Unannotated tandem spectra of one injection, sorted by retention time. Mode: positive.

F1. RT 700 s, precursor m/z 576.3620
big peaks (over 50%): 166.0903, 175.1382, 285.7040, 293.2634, 299.2080, 339.1028, 344.2346, 518.3786, 519.2878, 560.3450. mid-size peaks (15 to 50%): 115.0751, 490.2543, 508.2547, 526.3270.

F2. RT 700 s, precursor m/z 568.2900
big peaks (over 50%): 166.0931, 243.1401, 287.1548, 298.1870, 301.1426, 359.1541, 366.7625, 371.1768, 388.7240, 440.7584, 474.3893, 493.3506, 523.4012, 550.3892.

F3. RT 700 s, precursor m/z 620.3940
big peaks (over 50%): 563.3748. mid-size peaks (15 to 50%): 361.1462, 579.3646.

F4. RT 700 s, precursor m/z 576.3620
big peaks (over 50%): 175.1360, 535.3118. mid-size peaks (15 to 50%): 111.1187, 117.0947, 175.1220, 203.0337, 215.0969, 241.0743, 325.2255, 387.1439, 413.1566, 425.3181, 440.2298, 513.3317.

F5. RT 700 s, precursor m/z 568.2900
big peaks (over 50%): 568.2938. mid-size peaks (15 to 50%): 196.8788. small peaks (up to 15%): 131.0739, 182.0441, 194.1165, 264.1257, 303.2766, 309.2903, 377.0536, 379.7140, 386.2647, 453.3431, 483.3517, 507.3484.

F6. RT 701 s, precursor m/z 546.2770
big peaks (over 50%): 505.3275, 531.0377. mid-size peaks (15 to 50%): 142.0789, 147.0674, 424.2418, 455.2706, 463.1907, 475.1487, 486.3255, 487.3643, 505.2896, 506.0738, 510.4121, 528.3598.

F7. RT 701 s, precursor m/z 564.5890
big peaks (over 50%): 441.7914, 441.8136. mid-size peaks (15 to 50%): 135.0847, 164.9273, 283.2668, 293.1167, 404.9409, 450.1854, 460.7509, 483.8447, 502.2514, 529.3153, 540.6702, 542.8181.

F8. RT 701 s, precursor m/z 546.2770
big peaks (over 50%): 291.2035, 464.2003, 468.3072, 500.1457, 506.3059, 530.5775. mid-size peaks (15 to 50%): 89.0587, 199.1321, 333.1317, 389.2481, 419.3082, 433.2513, 483.2658, 489.2913.

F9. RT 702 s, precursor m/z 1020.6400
big peaks (over 50%): 1020.6279. small peaks (up to 15%): 177.1097, 273.2283, 291.2380, 299.1232, 343.1692, 387.2322, 432.2028, 457.2317, 909.6198, 937.6223, 961.0071, 963.1212, 1004.6069.

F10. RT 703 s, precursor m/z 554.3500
big peaks (over 50%): 86.1021, 117.0869, 117.0914, 246.1475, 246.2020, 378.9935, 417.2700. mid-size peaks (15 to 50%): 151.0375, 237.1175, 295.1810, 296.2298, 383.9684, 397.2415, 524.5146.

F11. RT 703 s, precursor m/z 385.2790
big peaks (over 50%): 95.0865, 135.1151, 135.1256, 247.2381. mid-size peaks (15 to 50%): 71.0914, 81.0704, 95.0913, 107.0817, 107.0880, 123.1146, 137.1315, 191.1836, 196.1339, 357.3190.

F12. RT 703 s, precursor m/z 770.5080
big peaks (over 50%): 770.5128. small peaks (up to 15%): 173.1147, 185.1142, 233.1773, 391.2332, 405.3602, 468.9301, 530.2185, 585.2778, 614.3460, 682.7783, 684.9800, 722.4865, 731.0930.

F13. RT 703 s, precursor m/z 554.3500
big peaks (over 50%): 477.3120.

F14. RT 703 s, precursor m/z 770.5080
big peaks (over 50%): 770.5107. small peaks (up to 15%): 89.0588, 175.1426, 204.1442, 316.1719, 424.2137, 470.3038, 491.1115, 533.9736, 546.2645, 697.3632, 725.4801, 728.4863, 752.5468.

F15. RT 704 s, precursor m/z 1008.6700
big peaks (over 50%): 1008.6579. mid-size peaks (15 to 50%): 671.4371. small peaks (up to 15%): 385.1809, 441.2742, 643.4114, 653.4310, 663.4594, 672.4376, 681.4753, 682.4822, 878.5667, 909.5765, 990.6469, 991.6729.

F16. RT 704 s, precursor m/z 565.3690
big peaks (over 50%): 117.0889, 284.3051, 429.2584, 441.8040, 467.2975. mid-size peaks (15 to 50%): 133.0887, 159.0061, 193.1393, 293.1156, 315.1255, 421.3421, 460.1766, 524.8471, 529.4202.

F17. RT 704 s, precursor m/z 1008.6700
big peaks (over 50%): 1008.6590. mid-size peaks (15 to 50%): 671.4326. small peaks (up to 15%): 540.3420, 554.3682, 582.4162, 672.4227, 672.4509, 681.4811, 768.1198, 891.5993, 909.5995, 990.6424, 990.6822, 991.6553.

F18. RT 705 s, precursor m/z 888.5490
big peaks (over 50%): 888.5464. small peaks (up to 15%): 205.0961, 207.1401, 247.2059, 291.2344, 299.1281, 300.1348, 335.2639, 343.1548, 475.2352, 519.2686, 760.5899, 777.4922, 871.5511.

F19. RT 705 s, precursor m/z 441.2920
big peaks (over 50%): 206.9070, 383.3193, 399.0679, 401.2758. mid-size peaks (15 to 50%): 105.0701, 136.0798, 220.9816, 313.1330, 315.1695, 331.0192, 401.3172, 404.2625, 405.2818, 424.2910.

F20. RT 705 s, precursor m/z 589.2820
big peaks (over 50%): 387.1510, 554.3750. mid-size peaks (15 to 50%): 175.1327, 311.2194, 401.1708, 421.0804, 460.3498, 462.4235, 473.7182, 492.2718, 530.3279, 554.8710, 555.3093, 573.6325.

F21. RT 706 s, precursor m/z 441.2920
big peaks (over 50%): 185.1277, 243.0217, 315.1981, 372.1929, 401.2922. mid-size peaks (15 to 50%): 69.0717, 102.0538, 135.1185, 163.0846, 233.1482, 244.1809, 383.3370, 401.3225, 424.3332.

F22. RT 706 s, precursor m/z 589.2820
big peaks (over 50%): 561.8783. mid-size peaks (15 to 50%): 131.0704, 196.0564, 339.2430, 381.3207, 416.7461, 443.2166, 490.3183, 502.0086, 517.3386, 540.2819, 549.1512, 554.3713, 561.8581.

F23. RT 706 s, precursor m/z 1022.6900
big peaks (over 50%): 685.4485. mid-size peaks (15 to 50%): 671.4328, 686.4484, 1004.6627, 1004.6955. small peaks (up to 15%): 455.2821, 667.4336, 671.4193, 672.4588, 686.4816, 892.6063, 923.5851, 1005.6569, 1006.7012.

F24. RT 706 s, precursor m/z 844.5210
big peaks (over 50%): 844.5192. mid-size peaks (15 to 50%): 299.1262. small peaks (up to 15%): 121.0718, 191.1070, 300.1363, 335.2664, 431.2008, 431.2166, 476.2372, 701.3483, 746.4388, 810.9655, 827.4685, 827.4973.

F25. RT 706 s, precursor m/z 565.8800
big peaks (over 50%): 101.0647, 140.1474, 175.1364, 206.1780, 279.1395, 297.1130, 312.1585, 347.2984, 463.3711, 468.0984, 503.3678, 525.3182, 545.5373, 548.2431.

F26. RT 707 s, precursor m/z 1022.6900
big peaks (over 50%): 1022.6755. small peaks (up to 15%): 455.3009, 550.3548, 671.4313, 685.4360, 685.4591, 686.4497, 686.4850, 695.5019, 863.6577, 923.6103, 924.6180, 1004.6689, 1005.6694.

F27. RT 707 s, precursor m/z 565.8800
big peaks (over 50%): 104.1165, 160.1448, 175.1373, 195.0231, 258.2726, 438.2360. mid-size peaks (15 to 50%): 182.0448, 267.0628, 284.2990, 394.7068, 396.1407, 435.4761, 463.0346, 525.3409.

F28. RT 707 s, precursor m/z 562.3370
big peaks (over 50%): 562.3429. mid-size peaks (15 to 50%): 439.8203, 517.2629. small peaks (up to 15%): 282.2097, 313.2118, 314.8985, 345.1344, 371.6622, 375.2526, 377.0787, 392.1170, 475.3009, 497.2142, 527.3788.

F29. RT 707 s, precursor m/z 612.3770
big peaks (over 50%): 147.1127, 283.2711, 284.2658, 328.0703, 338.9731, 360.0147, 362.2773, 426.0954, 489.8399, 491.7994, 501.2018, 512.3235, 567.8804, 577.3908.

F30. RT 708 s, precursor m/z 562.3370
big peaks (over 50%): 439.8148. mid-size peaks (15 to 50%): 117.0909, 224.8991, 225.9451, 278.1810, 285.0992, 301.1834, 319.0936, 400.2192, 407.7357, 420.4360, 499.3892, 505.4197, 516.3930.

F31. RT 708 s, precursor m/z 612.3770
big peaks (over 50%): 89.0577, 139.1174, 147.0891, 151.0816, 207.1019, 215.1451, 411.2043, 459.1565, 515.3544, 523.4615, 565.2363, 577.8629. mid-size peaks (15 to 50%): 83.0521, 596.4338.

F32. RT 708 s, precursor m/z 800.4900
big peaks (over 50%): 800.4962. mid-size peaks (15 to 50%): 299.1292. small peaks (up to 15%): 135.0807, 165.0906, 209.1166, 253.1459, 291.2275, 291.2425, 300.1332, 343.1505, 387.1718, 431.2032, 627.6824, 657.3195.

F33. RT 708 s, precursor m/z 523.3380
big peaks (over 50%): 211.0982. mid-size peaks (15 to 50%): 109.1102, 232.1342, 419.2318, 474.2733. small peaks (up to 15%): 95.0876, 212.9735, 224.1717, 313.2737, 339.1978, 460.1852, 466.2908, 482.3502, 483.3516.

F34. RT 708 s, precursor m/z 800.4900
big peaks (over 50%): 800.4960. mid-size peaks (15 to 50%): 299.1296. small peaks (up to 15%): 133.0826, 165.0906, 247.2016, 291.2245, 291.2410, 300.1296, 335.2586, 343.1572, 387.1943, 431.2053, 657.3494, 658.3184.

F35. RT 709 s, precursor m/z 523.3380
big peaks (over 50%): 211.0943. small peaks (up to 15%): 109.1064, 206.0032, 207.1432, 210.1527, 212.0944, 313.2698, 314.2923, 335.2632, 342.3410, 467.1302, 474.2611, 500.8021, 506.4692.

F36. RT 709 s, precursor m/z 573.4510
big peaks (over 50%): 236.1395. small peaks (up to 15%): 107.0904, 237.1391, 358.1622, 464.1484, 475.3008, 513.4501, 542.3797.

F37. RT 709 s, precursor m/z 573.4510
big peaks (over 50%): 236.1382. small peaks (up to 15%): 115.0820, 513.4414, 525.3173, 539.4090.

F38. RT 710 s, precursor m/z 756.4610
big peaks (over 50%): 299.1300, 756.4680. mid-size peaks (15 to 50%): 613.2971. small peaks (up to 15%): 135.0802, 165.0934, 209.1203, 215.1532, 247.2071, 291.2265, 300.1412, 343.1620, 431.2011, 431.2175, 613.3253.

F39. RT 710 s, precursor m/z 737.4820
big peaks (over 50%): 737.4810. small peaks (up to 15%): 123.0907, 236.0991, 251.1199, 303.0326, 403.0150, 467.3394, 491.9286, 545.4061, 624.0950, 674.8505, 697.3389, 712.3749, 719.5321.

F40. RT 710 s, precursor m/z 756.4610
big peaks (over 50%): 299.1290, 756.4715. mid-size peaks (15 to 50%): 291.2353, 343.1647, 613.3016. small peaks (up to 15%): 121.0688, 247.2052, 248.2228, 254.1458, 292.2455, 300.1363, 431.2116, 614.3205, 738.0596.

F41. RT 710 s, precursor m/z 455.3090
big peaks (over 50%): 90.9832, 142.9386, 207.1776, 216.1454, 273.1487, 315.1633, 381.2874, 415.2609, 439.1703. mid-size peaks (15 to 50%): 109.1039, 151.0747, 168.0618, 202.1257, 285.1703.

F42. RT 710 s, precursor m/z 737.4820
big peaks (over 50%): 737.4825. small peaks (up to 15%): 96.9291, 185.1186, 202.9597, 295.2396, 446.2950, 604.4073, 609.4809, 644.0756, 654.9607, 688.8989, 691.4047, 696.3763, 710.1447.

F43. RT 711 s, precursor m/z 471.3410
big peaks (over 50%): 123.1302, 430.2569, 448.4190. mid-size peaks (15 to 50%): 141.0798, 217.1178, 217.8857, 278.2310, 344.3496, 386.9474, 387.2845, 455.1004.

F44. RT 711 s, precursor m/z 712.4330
big peaks (over 50%): 299.1280. mid-size peaks (15 to 50%): 121.0670, 165.0873, 209.1171, 431.2099, 569.2752. small peaks (up to 15%): 117.0863, 121.0609, 291.2305, 300.1343, 343.1615, 387.1851, 413.2398, 570.2736.

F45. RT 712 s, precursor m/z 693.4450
big peaks (over 50%): 117.0954, 132.9904, 164.9267, 393.2694, 448.2609, 600.8187, 613.5522, 654.4382, 664.8612. mid-size peaks (15 to 50%): 59.0488, 232.1704, 233.1723, 237.0002, 565.3038.

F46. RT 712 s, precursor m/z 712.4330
big peaks (over 50%): 299.1270. mid-size peaks (15 to 50%): 569.2795. small peaks (up to 15%): 117.0972, 165.0942, 209.1169, 247.2057, 291.2327, 300.1378, 343.1589, 387.1672, 431.2166, 569.2963, 570.2734, 712.4307.

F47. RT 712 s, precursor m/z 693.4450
big peaks (over 50%): 693.4551. small peaks (up to 15%): 81.0715, 149.0647, 299.1352, 335.2307, 387.2514, 397.2120, 426.0299, 532.2411, 543.6240, 552.4982, 633.2499, 635.8220, 665.4275.

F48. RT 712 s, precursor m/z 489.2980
big peaks (over 50%): 257.2469, 427.2467, 448.2084. mid-size peaks (15 to 50%): 93.0760, 147.1177, 175.0397, 253.0748, 262.9998, 402.3431, 407.2031, 430.4429, 449.2293, 449.2982, 450.1907.

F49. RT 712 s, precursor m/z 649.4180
big peaks (over 50%): 649.4208. small peaks (up to 15%): 117.0874, 204.9254, 271.1995, 359.2015, 373.2138, 401.1584, 405.1833, 458.1436, 494.2926, 502.6512, 508.3769, 604.3607, 632.3890.

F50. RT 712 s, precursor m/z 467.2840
big peaks (over 50%): 330.8994, 367.1918, 386.1909, 409.1912, 426.1662. mid-size peaks (15 to 50%): 90.0729, 102.0941, 165.1667, 173.0572, 201.1642, 203.0343, 248.2508, 283.1963, 410.9793.

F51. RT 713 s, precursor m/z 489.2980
big peaks (over 50%): 58.0419, 449.2125, 449.2957. mid-size peaks (15 to 50%): 99.0641, 149.0286, 203.0166, 210.1857, 269.8722, 379.0740, 405.1670, 407.2076, 408.2160, 435.3353, 449.3309.

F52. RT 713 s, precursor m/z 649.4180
big peaks (over 50%): 59.0500, 113.1367, 149.0583, 198.9558, 225.1012, 252.9990, 313.2034, 317.0632, 463.2080. mid-size peaks (15 to 50%): 249.1712, 299.1324, 367.1905, 545.2330, 616.4232.

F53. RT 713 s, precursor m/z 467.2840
big peaks (over 50%): 89.0638, 115.0845, 123.1275, 145.1074, 202.2153, 206.1957, 245.2289, 290.1529, 305.9015, 325.0210, 393.3271, 397.3047, 427.2181, 432.2039.

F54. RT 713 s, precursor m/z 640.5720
big peaks (over 50%): 283.2649. small peaks (up to 15%): 255.2367, 284.2683, 311.3004.

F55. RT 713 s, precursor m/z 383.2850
big peaks (over 50%): 123.9914, 249.1057, 263.1616, 295.1190, 301.0740, 383.2838. mid-size peaks (15 to 50%): 80.9843, 139.0447, 150.1360, 175.1128, 191.1857, 211.8851, 218.1070, 295.1597.

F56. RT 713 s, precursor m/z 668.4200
big peaks (over 50%): 299.1259. mid-size peaks (15 to 50%): 121.0676. small peaks (up to 15%): 135.0840, 165.0870, 165.0982, 167.1045, 175.1364, 299.1465, 300.1392, 367.3703, 481.3182, 525.2504, 593.2873, 668.4268.

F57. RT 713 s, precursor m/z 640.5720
big peaks (over 50%): 283.2638. mid-size peaks (15 to 50%): 255.2311. small peaks (up to 15%): 284.2661, 284.2805, 311.2964, 312.2979.

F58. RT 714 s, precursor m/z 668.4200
big peaks (over 50%): 299.1285. mid-size peaks (15 to 50%): 300.1231, 300.1353, 668.4286. small peaks (up to 15%): 85.1062, 131.1135, 165.0895, 186.1269, 209.1240, 233.1712, 530.4446, 579.4515, 582.2915, 652.3960.

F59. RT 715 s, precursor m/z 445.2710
big peaks (over 50%): 125.0205, 161.1392, 174.9433, 194.0863, 214.1413, 223.0268, 274.2185, 290.2272, 311.2443, 325.9870, 341.0117, 404.3572. mid-size peaks (15 to 50%): 141.0525, 185.1379.

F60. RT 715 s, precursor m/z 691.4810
big peaks (over 50%): 157.1068, 217.0614, 651.2943.

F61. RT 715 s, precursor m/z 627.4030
big peaks (over 50%): 89.0575, 127.0924, 415.2468, 449.2567, 467.0096, 554.0361, 586.3215, 587.3149, 591.2498, 610.4055. mid-size peaks (15 to 50%): 265.1654, 334.2402, 344.1873, 469.1292.

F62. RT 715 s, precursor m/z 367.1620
big peaks (over 50%): 100.9958, 142.9365, 218.0558, 221.1159, 251.0934, 254.1147, 279.1294, 285.1057, 350.2059, 350.2333. mid-size peaks (15 to 50%): 97.1021, 107.9726, 231.0708, 263.1389.

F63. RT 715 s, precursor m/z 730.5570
big peaks (over 50%): 133.0858, 177.1115, 730.5657. mid-size peaks (15 to 50%): 89.0604, 89.0647, 117.0895, 299.2926, 343.3266, 663.4806, 713.5366, 714.5651. small peaks (up to 15%): 133.0965, 545.1192, 713.5645.

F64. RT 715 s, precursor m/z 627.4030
big peaks (over 50%): 115.0764, 147.1202, 269.1288, 296.1893, 371.2304, 384.1669, 387.1706, 401.1707, 407.2613, 429.0876, 456.3130, 582.2576. mid-size peaks (15 to 50%): 59.0445, 493.8156.

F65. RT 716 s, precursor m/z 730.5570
big peaks (over 50%): 89.0596, 133.0862, 177.1150, 713.5435. mid-size peaks (15 to 50%): 89.0682, 117.0899, 221.1412, 299.2951, 714.5381. small peaks (up to 15%): 175.1027, 266.1649, 343.3288, 397.2451, 503.2964.

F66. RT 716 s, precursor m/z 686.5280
big peaks (over 50%): 133.0821, 133.0889, 177.1139. mid-size peaks (15 to 50%): 89.0599, 117.0897, 299.2941, 459.2760, 669.5041, 670.5213. small peaks (up to 15%): 89.0652, 221.1293, 265.1640, 343.3236, 669.5387.

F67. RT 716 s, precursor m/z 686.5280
big peaks (over 50%): 133.0857, 177.1131, 299.2982, 669.5200, 686.5377. mid-size peaks (15 to 50%): 89.0611, 97.1066, 111.1216, 117.0904, 221.1379, 299.3107, 343.3219, 669.4963, 670.5161.

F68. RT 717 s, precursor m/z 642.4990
big peaks (over 50%): 133.0876. mid-size peaks (15 to 50%): 89.0606, 177.1123, 299.2930, 343.3292, 415.2578, 625.4832. small peaks (up to 15%): 117.0886, 141.1639, 177.1206, 211.2421, 384.8730, 625.5051, 626.4862.

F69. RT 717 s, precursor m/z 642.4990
big peaks (over 50%): 89.0609, 133.0847, 177.1132. mid-size peaks (15 to 50%): 133.0929, 299.2972, 415.2545, 625.4811, 625.4977, 626.5009. small peaks (up to 15%): 115.0773, 221.1365, 300.2954, 309.2049, 327.2166.

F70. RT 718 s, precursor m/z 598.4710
big peaks (over 50%): 133.0866. mid-size peaks (15 to 50%): 89.0576, 89.0630, 177.1128, 581.4673. small peaks (up to 15%): 117.0896, 221.1441, 239.1472, 283.1861, 309.1809, 343.3164, 343.3352, 371.2238, 537.4361.

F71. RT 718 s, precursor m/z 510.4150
big peaks (over 50%): 89.0601, 133.0869, 133.0926, 177.1166. mid-size peaks (15 to 50%): 71.0854, 97.1020, 239.1507, 283.1806, 469.3250. small peaks (up to 15%): 89.0670, 135.1178, 262.1068, 343.3172, 367.2016.

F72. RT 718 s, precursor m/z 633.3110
big peaks (over 50%): 171.1075. mid-size peaks (15 to 50%): 129.0593, 173.1545, 203.1646, 205.1606, 383.9183, 547.5267, 567.6369, 594.3053.

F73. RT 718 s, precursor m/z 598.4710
big peaks (over 50%): 89.0598, 133.0857. mid-size peaks (15 to 50%): 89.0683, 117.0927, 133.0939, 155.1774, 177.1125, 221.1422, 299.2940, 581.4651. small peaks (up to 15%): 153.1757, 343.3257, 371.2333, 371.2469.

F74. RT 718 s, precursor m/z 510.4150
big peaks (over 50%): 89.0581, 133.0892. mid-size peaks (15 to 50%): 89.0661, 133.0819, 283.1788, 470.3273. small peaks (up to 15%): 131.0698, 170.1984, 177.1122, 284.1732, 324.2568, 452.3269, 469.3302, 494.4162.

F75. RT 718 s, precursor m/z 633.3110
big peaks (over 50%): 366.2673, 413.2043, 431.3153, 512.1263, 592.4107.

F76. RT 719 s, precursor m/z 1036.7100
big peaks (over 50%): 699.4670. mid-size peaks (15 to 50%): 700.4685, 1018.6851. small peaks (up to 15%): 455.2896, 564.3950, 695.4927, 700.4960, 810.5375, 905.5816, 923.6053, 923.6342, 924.6063, 1019.6825, 1019.7141.

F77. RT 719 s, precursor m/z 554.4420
big peaks (over 50%): 89.0639, 133.0816, 133.0880, 177.1110. mid-size peaks (15 to 50%): 89.0557, 127.1462, 300.3135, 340.2529, 355.0721. small peaks (up to 15%): 71.0895, 232.1469, 327.2038, 430.0395, 520.5905.

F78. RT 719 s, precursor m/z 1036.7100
big peaks (over 50%): 699.4641. mid-size peaks (15 to 50%): 700.4841, 1018.6951, 1019.6841. small peaks (up to 15%): 455.2825, 582.4260, 681.4559, 700.4595, 701.4683, 734.3231, 905.6133, 923.6123, 924.5875, 924.6331.

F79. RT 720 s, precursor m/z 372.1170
big peaks (over 50%): 316.0822. mid-size peaks (15 to 50%): 260.0210, 317.0868. small peaks (up to 15%): 121.0658, 149.0969, 149.1061, 167.9932, 261.0211, 316.1000.

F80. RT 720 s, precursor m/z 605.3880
big peaks (over 50%): 117.0986, 159.1443, 387.4491. mid-size peaks (15 to 50%): 233.1778, 367.1853, 543.4175.

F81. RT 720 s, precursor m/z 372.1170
big peaks (over 50%): 260.0290, 316.0792, 317.0906. mid-size peaks (15 to 50%): 149.1007, 260.0159, 316.0923. small peaks (up to 15%): 81.0748, 121.0661, 121.0761, 121.1064, 149.0942, 166.9908, 261.0276, 355.2427.

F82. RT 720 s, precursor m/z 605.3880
big peaks (over 50%): 404.7648.

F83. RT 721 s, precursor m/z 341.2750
big peaks (over 50%): 85.1034, 95.0862, 137.1304, 301.0695, 301.0825, 341.2784. mid-size peaks (15 to 50%): 81.0698, 96.0536, 108.0958, 109.1030, 109.1119, 123.1187, 137.0679, 283.2694.

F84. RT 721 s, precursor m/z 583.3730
big peaks (over 50%): 59.0469, 147.1245, 175.1364, 185.1356, 371.2370, 380.7471, 456.5419, 549.8607. mid-size peaks (15 to 50%): 261.1723, 283.2641.

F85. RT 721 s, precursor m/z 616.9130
big peaks (over 50%): 89.0645, 278.1078, 561.3181, 564.4283, 588.7187. mid-size peaks (15 to 50%): 133.0384, 175.1416, 222.1318, 270.2247, 292.9381, 496.6530, 554.3696, 577.1794, 583.4022.

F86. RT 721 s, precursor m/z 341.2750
big peaks (over 50%): 71.0857, 81.0701, 109.0996, 265.2658. mid-size peaks (15 to 50%): 83.0757, 83.0877, 93.0683, 95.0882, 95.0962, 105.0325, 107.9794, 206.0827, 245.1689, 247.2371.

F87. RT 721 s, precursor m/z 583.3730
big peaks (over 50%): 59.0482, 133.0851, 367.1895, 435.1419, 495.4247, 542.3744, 555.3387, 565.3914. mid-size peaks (15 to 50%): 460.1551.

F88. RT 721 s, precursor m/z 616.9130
big peaks (over 50%): 82.0374, 131.0704, 135.1215, 189.1241, 213.1008, 293.2122, 309.1543, 352.2041, 446.2343, 448.2280, 466.1416, 486.3918, 583.3848, 584.9008.

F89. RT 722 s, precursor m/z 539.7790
big peaks (over 50%): 72.0813, 133.0858, 231.1742, 314.1326, 333.1768, 385.1197, 388.7422, 389.7289, 389.7413, 398.2419, 410.6887, 510.2246, 511.2245, 532.3277.

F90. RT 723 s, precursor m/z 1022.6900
big peaks (over 50%): 1022.6755. mid-size peaks (15 to 50%): 671.4340. small peaks (up to 15%): 672.4388, 695.4979, 923.6169, 924.6064, 1004.6636, 1005.6750.

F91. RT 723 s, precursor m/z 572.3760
big peaks (over 50%): 117.0914, 175.1337, 215.1250, 245.0940, 331.2159, 447.2948, 484.4448, 487.3358, 572.3712. mid-size peaks (15 to 50%): 100.1205, 261.2261, 296.3094, 319.2471, 537.3683.

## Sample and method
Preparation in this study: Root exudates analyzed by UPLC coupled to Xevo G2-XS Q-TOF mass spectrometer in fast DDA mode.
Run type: pooled QC
Title: CoverCrop RootExudates LCMS/MS DDA
Repository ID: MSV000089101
